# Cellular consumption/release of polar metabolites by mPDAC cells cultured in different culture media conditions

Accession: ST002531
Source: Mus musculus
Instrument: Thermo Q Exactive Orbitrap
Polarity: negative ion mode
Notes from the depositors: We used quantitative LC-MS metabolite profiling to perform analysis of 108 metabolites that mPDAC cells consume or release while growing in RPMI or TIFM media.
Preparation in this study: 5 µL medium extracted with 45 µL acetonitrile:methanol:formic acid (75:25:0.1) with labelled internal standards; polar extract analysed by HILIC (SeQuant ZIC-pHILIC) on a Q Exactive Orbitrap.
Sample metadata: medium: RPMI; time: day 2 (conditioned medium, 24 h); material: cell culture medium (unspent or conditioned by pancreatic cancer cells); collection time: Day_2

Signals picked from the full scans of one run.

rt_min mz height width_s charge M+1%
11.50 137.046 5.4e4 6 - -
11.50 137.044 4.8e4 12 - -
11.50 554.828 2.1e4 10 - -
11.52 320.970 1.6e5 12 - -
11.52 412.860 9.1e4 13 - -
11.52 137.036 7.0e4 8 - -
11.52 310.995 4.1e4 22 - -
11.52 356.865 2.8e4 22 - -
11.52 553.811 2.6e4 6 - -
11.52 390.962 2.3e4 11 - -
11.52 574.802 2.3e4 10 - -
11.52 436.806 2.3e4 12 - -
11.54 398.948 3.5e4 16 - -
11.54 299.017 2.8e4 14 - -
11.54 362.999 2.8e4 12 - -
11.54 469.208 2.3e4 16 - -
11.54 188.094 2.0e4 5 - -
11.54 375.849 1.9e4 14 - -
11.56 430.871 5.5e4 12 - -
11.56 316.957 4.6e4 13 - -
11.56 396.960 4.5e4 19 - -
11.56 94.994 3.6e4 12 - -
11.56 394.037 3.4e4 15 - -
11.56 456.850 3.3e4 13 - -
11.56 163.026 2.3e4 59 - -
11.56 205.054 2.2e4 23 - -
11.58 350.904 2.1e5 16 - -
11.58 236.904 1.6e5 19 - -
11.58 410.871 1.4e5 16 1 21
11.58 255.915 1.1e5 16 - -
11.58 296.059 8.5e4 13 - -
11.58 274.874 6.8e4 29 - -
11.58 256.912 6.7e4 16 - -
11.58 472.827 3.9e4 13 - -
11.58 428.881 3.9e4 12 - -
11.58 159.511 3.4e4 11 - -
11.58 285.021 3.1e4 12 - -
11.58 434.817 2.0e4 18 - -
11.60 318.981 1.5e5 20 - -
11.60 392.860 1.2e5 13 1 27
11.60 374.850 1.1e5 16 - -
11.60 355.013 9.4e4 12 - -
11.60 336.890 6.3e4 22 - -
11.60 256.919 4.7e4 17 - -
11.60 388.973 3.0e4 16 - -
11.60 454.817 2.8e4 17 - -
11.60 396.995 2.3e4 11 - -
11.62 368.915 5.1e4 16 - -
11.62 296.872 4.7e4 11 - -
11.62 358.890 2.9e4 44 - -
11.62 121.030 2.4e4 80 - -
11.62 352.853 2.2e4 19 - -
11.62 629.094 1.9e4 11 - -
11.64 76.971 1.4e5 15 - -
11.64 361.010 5.5e4 11 - -
11.64 470.838 4.5e4 14 - -
11.64 283.032 4.0e4 16 - -
11.64 488.849 3.3e4 12 - -
11.64 351.903 2.4e4 13 - -
11.64 176.897 2.3e4 18 - -
11.64 174.940 2.3e4 13 - -
11.64 220.902 2.2e4 22 - -
11.64 198.993 2.1e4 17 - -
11.64 360.014 2.0e4 7 - -
11.64 116.026 1.9e4 36 - -
11.66 433.138 7.5e4 14 - -
11.66 356.901 5.7e4 35 - -
11.66 531.115 4.4e4 16 - -
11.66 412.028 4.0e4 14 - -
11.66 166.027 3.4e4 16 - -
11.66 317.985 3.3e4 20 - -
11.66 638.033 2.8e4 12 - -
11.66 156.937 2.8e4 29 - -
11.66 338.890 2.4e4 36 - -
11.66 673.058 2.4e4 10 - -
11.66 865.174 2.2e4 11 - -
11.66 260.995 2.0e4 11 - -
11.68 245.128 5.5e4 17 - -
11.68 176.953 3.7e4 26 - -
11.68 123.990 2.1e4 68 - -
11.68 107.935 2.1e4 35 - -
11.68 137.988 2.0e4 27 - -
11.68 159.453 1.9e4 11 - -
11.70 314.968 5.1e4 26 - -
11.70 240.007 3.5e4 28 - -
11.70 87.046 1.9e4 95 - -
11.72 78.960 2.3e5 23 - -
11.72 357.142 2.9e4 14 - -
11.72 127.949 2.1e4 10 - -
11.72 358.872 1.9e4 22 - -
11.74 241.003 1.3e5 31 - -
11.74 580.103 6.5e4 14 - -
11.74 553.762 2.5e4 6 - -
11.74 255.094 2.5e4 12 - -
11.74 477.102 2.3e4 10 - -
11.74 327.073 2.2e4 14 - -
11.74 97.974 1.9e4 8 - -
11.74 135.046 1.9e4 16 - -
11.76 390.872 1.2e5 30 1 25
11.76 115.005 7.4e4 11 - -
11.76 173.106 4.3e4 13 - -
11.76 372.861 3.4e4 12 - -
11.76 553.096 3.1e4 13 - -
11.76 238.912 3.0e4 17 - -
11.76 638.047 2.9e4 8 - -
11.76 108.030 2.9e4 39 - -
11.76 582.849 2.8e4 30 - -
11.78 152.988 2.3e5 12 - -
11.78 76.971 1.5e5 8 - -
11.78 504.871 1.4e5 30 1 29
11.78 313.893 9.1e4 34 - -
11.78 176.945 8.7e4 29 - -
11.78 486.860 7.1e4 29 - -
11.78 294.882 5.3e4 23 - -
11.78 254.930 5.2e4 34 - -
11.78 335.104 4.2e4 22 - -
11.78 455.120 4.1e4 14 - -
11.78 189.053 2.2e4 11 - -
11.78 154.089 2.0e4 8 - -
11.80 235.915 6.4e4 35 - -
11.80 434.879 3.2e4 33 - -
11.80 125.901 2.5e4 80 - -
11.80 416.868 2.0e4 16 - -
11.80 423.940 1.9e4 19 - -
11.82 236.990 4.9e4 45 - -
11.82 195.074 4.5e4 16 - -
11.82 183.976 2.0e4 8 - -
11.84 254.923 1.5e5 35 - -
11.84 329.142 9.6e4 13 - -
11.84 506.868 3.3e4 20 - -
11.84 186.986 2.3e4 12 - -
11.84 553.806 2.3e4 10 - -
11.86 175.948 1.1e5 34 - -
11.86 265.975 9.3e4 17 - -
11.86 428.890 6.9e4 28 - -
11.86 314.123 3.6e4 6 - -
11.86 463.794 2.0e4 8 - -
11.86 512.857 2.0e4 13 - -
11.88 178.052 2.1e5 14 - -
11.88 349.915 1.8e5 30 - -
11.88 396.074 9.0e4 10 - -
11.88 115.004 6.0e4 5 - -
11.88 78.920 4.9e4 16 - -
11.88 236.912 4.1e4 25 - -
11.88 474.051 3.6e4 13 - -
11.88 410.881 3.3e4 20 - -
11.88 152.004 3.1e4 23 - -
11.88 564.838 2.4e4 23 - -
11.88 262.965 2.2e4 18 - -
11.90 184.987 1.2e5 21 - -
11.90 332.901 1.0e5 35 - -
11.90 298.096 8.5e4 13 - -
11.90 158.945 6.5e4 64 - -
11.90 468.849 2.7e4 29 - -
11.90 444.903 2.1e4 12 - -
11.90 606.228 1.9e4 12 - -
11.92 156.983 1.0e5 13 - -
11.92 350.912 9.8e4 27 - -
11.92 271.936 5.4e4 31 - -
11.92 224.918 4.9e4 56 - -
11.92 265.044 4.4e4 16 - -
11.92 272.934 4.3e4 30 - -
11.92 136.042 4.2e4 21 - -
11.92 343.953 4.0e4 19 - -
11.92 638.038 2.7e4 6 - -
11.92 236.931 2.7e4 30 - -
11.92 294.908 2.6e4 42 - -
11.92 310.011 2.5e4 42 - -
11.92 103.016 2.0e4 22 - -
11.92 668.439 1.9e4 13 - -
11.94 425.084 1.6e5 13 - -
11.94 253.886 2.2e4 59 - -
11.94 523.061 2.0e4 6 - -
11.96 132.031 1.9e5 27 - -
11.96 180.054 1.0e5 12 - -
11.96 234.961 4.4e4 10 - -
11.96 361.964 2.7e4 18 - -
11.96 369.950 2.4e4 10 - -
11.96 127.949 1.9e4 6 - -
11.98 312.939 2.0e4 11 - -
12.00 314.891 4.6e4 29 - -
12.00 260.894 2.9e4 42 - -
12.00 426.087 2.6e4 16 - -
12.00 307.119 2.5e4 51 - -
12.00 229.954 2.2e4 11 - -
12.02 135.946 1.7e5 57 - -
12.02 325.187 4.0e4 38 - -
12.02 135.031 2.2e4 63 - -
12.02 297.155 2.1e4 45 - -
12.04 170.998 2.0e5 75 - -
12.04 137.942 7.0e4 56 - -
12.04 115.005 6.0e4 18 - -
12.04 538.113 3.3e4 13 - -
12.04 386.147 2.5e4 12 - -
12.04 340.944 2.1e4 18 - -
12.06 96.978 1.9e5 40 - -
12.06 277.966 3.8e4 57 - -
12.06 167.015 3.8e4 29 - -
12.06 350.863 3.2e4 62 - -
12.06 285.124 2.2e4 13 - -
12.06 227.131 2.2e4 63 - -
12.06 210.903 2.1e4 12 - -
12.06 291.972 2.0e4 17 - -
12.08 213.987 6.2e4 11 - -
12.08 311.171 4.3e4 59 - -
12.08 335.905 3.1e4 45 - -
12.08 638.056 2.6e4 13 - -
12.10 94.994 5.3e4 25 - -
12.10 80.917 5.1e4 62 - -
12.10 350.097 5.0e4 17 - -
12.10 116.036 3.2e4 33 - -
12.10 614.104 2.9e4 17 - -
12.10 499.153 2.6e4 58 - -
12.10 865.169 2.3e4 12 - -
12.10 368.062 2.2e4 11 - -
12.10 116.961 2.1e4 55 - -
12.10 112.041 1.9e4 29 - -
12.12 219.564 8.0e4 16 - -
12.12 192.913 3.3e4 49 - -
12.12 692.083 3.2e4 15 - -
12.12 167.999 2.9e4 33 - -
12.12 264.122 1.9e4 7 - -
12.14 276.105 1.1e5 15 - -
12.14 184.063 3.1e4 73 - -
12.14 132.869 2.5e4 57 - -
12.14 170.992 2.0e4 10 - -
12.16 94.989 3.0e4 16 - -
12.16 122.010 2.8e4 12 - -
12.16 119.000 2.7e4 16 - -
12.16 194.942 2.7e4 41 - -
12.16 265.150 2.5e4 32 - -
12.16 127.949 2.1e4 24 - -
12.16 423.934 2.0e4 36 - -
12.16 553.813 1.9e4 6 - -
12.18 76.971 1.9e5 29 - -
12.18 220.025 1.9e4 22 - -
12.20 252.886 1.9e5 59 - -
12.20 221.033 1.3e5 34 - -
12.20 231.943 7.1e4 16 - -
12.20 149.010 4.4e4 11 - -
12.20 362.061 3.7e4 38 - -
12.20 159.068 2.3e4 29 - -
12.20 302.003 2.3e4 47 - -
12.20 415.879 2.1e4 41 - -
12.20 74.025 2.0e4 11 - -
12.22 254.884 1.9e5 59 - -
12.22 140.073 2.1e4 64 - -
12.22 115.921 2.0e4 32 - -
12.22 190.037 2.0e4 23 - -
12.22 275.938 1.9e4 50 - -
12.22 668.038 1.9e4 10 - -
12.22 142.052 1.9e4 17 - -
12.24 298.120 8.9e4 15 - -
12.26 307.154 8.0e4 28 - -
12.26 104.004 3.6e4 93 - -
12.28 172.951 2.6e4 10 - -
12.28 134.974 2.5e4 10 - -
12.28 489.071 2.3e4 45 - -
12.31 154.063 2.7e4 24 - -
12.31 492.857 2.5e4 25 - -
12.31 172.967 2.3e4 15 - -
12.33 212.061 1.5e5 16 - -
12.33 411.093 1.2e5 46 - -
12.33 288.911 4.0e4 38 - -
12.33 115.004 3.6e4 8 - -
12.33 203.058 3.3e4 27 - -
12.33 865.179 2.4e4 11 - -
12.33 334.987 2.2e4 6 - -
12.33 189.079 2.0e4 59 - -
12.35 474.846 4.1e4 32 - -
12.35 255.884 2.8e4 32 - -
12.35 400.865 2.4e4 34 - -
12.35 220.938 2.2e4 45 - -
12.35 257.927 2.1e4 23 - -
12.37 332.862 4.9e4 50 - -
12.37 485.137 3.2e4 44 - -
12.37 423.973 2.7e4 6 - -
12.37 638.038 2.5e4 12 - -
12.37 396.869 2.3e4 38 - -
12.37 662.397 2.3e4 10 - -
12.37 237.952 2.2e4 15 - -
12.39 240.075 1.1e5 21 - -
12.39 147.041 7.1e4 15 - -
12.39 244.954 5.5e4 13 - -
12.39 255.094 4.2e4 16 - -
12.39 196.905 3.2e4 53 - -
12.39 172.952 3.2e4 25 - -
12.39 314.603 2.8e4 17 - -
12.39 127.012 2.7e4 46 - -
12.39 322.932 2.3e4 11 - -
12.39 136.008 2.2e4 13 - -
12.39 236.923 2.0e4 41 - -
12.41 166.977 1.8e5 12 - -
12.41 169.987 6.9e4 12 - -
12.41 136.938 2.1e4 27 - -
12.43 315.105 1.6e5 13 - -
12.43 243.049 8.2e4 13 - -
12.43 94.994 5.0e4 13 - -
12.43 653.199 3.9e4 12 - -
12.43 156.945 3.2e4 40 - -
12.43 299.112 3.0e4 11 - -
12.43 200.970 2.9e4 13 - -
12.43 320.898 2.4e4 44 - -
12.43 199.956 2.4e4 32 - -
12.43 168.983 2.3e4 17 - -
12.43 133.993 2.0e4 22 - -
12.43 451.129 1.9e4 7 - -
12.43 170.084 1.9e4 21 - -
12.45 631.219 2.3e5 13 - -
12.45 336.901 1.1e5 52 1 24
12.45 630.214 3.2e4 15 - -
12.45 633.214 2.7e4 12 - -
12.45 274.882 2.5e4 26 - -
12.45 247.964 2.3e4 11 - -
12.45 865.163 1.9e4 10 - -
12.47 76.971 2.3e5 13 - -
12.47 285.124 1.1e5 15 - -
12.47 370.872 9.8e4 29 1 29
12.47 353.152 9.3e4 13 - -
12.47 311.904 8.0e4 22 - -
12.47 94.972 2.9e4 7 - -
12.47 288.012 2.4e4 12 - -
12.47 293.893 2.4e4 27 - -
12.47 264.910 2.3e4 45 - -
12.49 234.923 6.3e4 28 - -
12.49 467.145 2.7e4 13 - -
12.49 103.016 2.6e4 15 - -
12.49 253.078 2.3e4 30 - -
12.49 184.038 2.3e4 24 - -
12.49 179.036 2.2e4 22 - -
12.49 211.933 1.9e4 22 - -
12.51 227.080 2.1e5 12 - -
12.51 90.995 1.3e5 13 - -
12.51 292.894 1.0e5 33 - -
12.51 78.919 5.2e4 45 - -
12.51 209.936 4.9e4 29 - -
12.51 290.959 4.2e4 11 - -
12.51 312.902 4.1e4 23 - -
12.53 262.955 2.2e5 17 - -
12.53 235.956 2.2e5 34 - -
12.53 270.105 2.0e5 12 - -
12.53 210.933 1.7e5 33 - -
12.53 288.952 1.1e5 16 - -
12.53 286.914 8.8e4 32 - -
12.53 264.962 8.4e4 12 - -
12.53 313.933 5.8e4 32 - -
12.53 366.930 5.0e4 18 - -
12.53 188.094 4.5e4 41 - -
12.53 115.004 3.9e4 12 - -
12.53 330.864 3.8e4 56 - -
12.53 212.981 3.0e4 11 - -
12.53 638.053 2.6e4 10 - -
12.53 104.036 2.2e4 15 - -
12.55 233.926 8.9e4 35 - -
12.55 412.095 2.9e4 32 - -
12.55 236.955 2.5e4 40 - -
12.55 562.862 2.4e4 30 - -
12.55 209.978 2.1e4 17 - -
12.57 352.112 2.0e5 15 - -
12.57 96.961 2.0e5 12 - -
12.57 195.907 8.5e4 62 - -
12.57 340.934 8.2e4 16 1 15
12.57 414.879 6.8e4 40 - -
12.57 210.974 6.2e4 19 - -
12.57 78.960 5.6e4 15 - -
12.57 342.940 3.4e4 10 - -
12.59 255.086 1.0e5 10 - -
12.59 158.011 6.5e4 33 - -
12.59 484.883 5.3e4 33 - -
12.59 189.042 3.6e4 30 - -
12.59 263.955 3.0e4 11 - -
12.59 155.948 2.9e4 38 - -
12.59 351.109 2.6e4 10 - -
12.59 264.952 2.3e4 9 - -
12.59 210.902 2.2e4 21 - -
12.61 406.906 1.1e5 32 1 23
12.61 247.059 7.5e4 9 - -
12.63 272.885 1.2e5 67 - -
12.63 456.087 3.5e4 16 - -
12.63 534.064 2.3e4 13 - -
12.63 444.907 2.1e4 17 - -
12.65 216.983 1.7e5 13 1 13
12.65 287.956 3.1e4 21 - -
12.65 328.928 2.5e4 22 - -
12.67 273.885 3.3e4 29 - -
12.69 330.895 1.3e5 10 1 26
12.69 426.883 9.9e4 10 1 21
12.69 175.938 7.4e4 8 - -
12.69 158.936 5.7e4 15 - -
12.69 296.924 2.8e4 6 - -
12.69 408.872 2.7e4 7 - -
12.71 98.957 2.1e5 11 - -
12.71 254.913 7.9e4 11 - -
12.71 176.935 7.5e4 8 - -
12.71 253.916 7.4e4 10 - -
12.71 272.916 6.7e4 6 - -
12.71 218.946 5.2e4 10 - -
12.71 159.513 5.0e4 50 - -
12.71 374.902 4.9e4 11 - -
12.71 192.949 4.5e4 7 - -
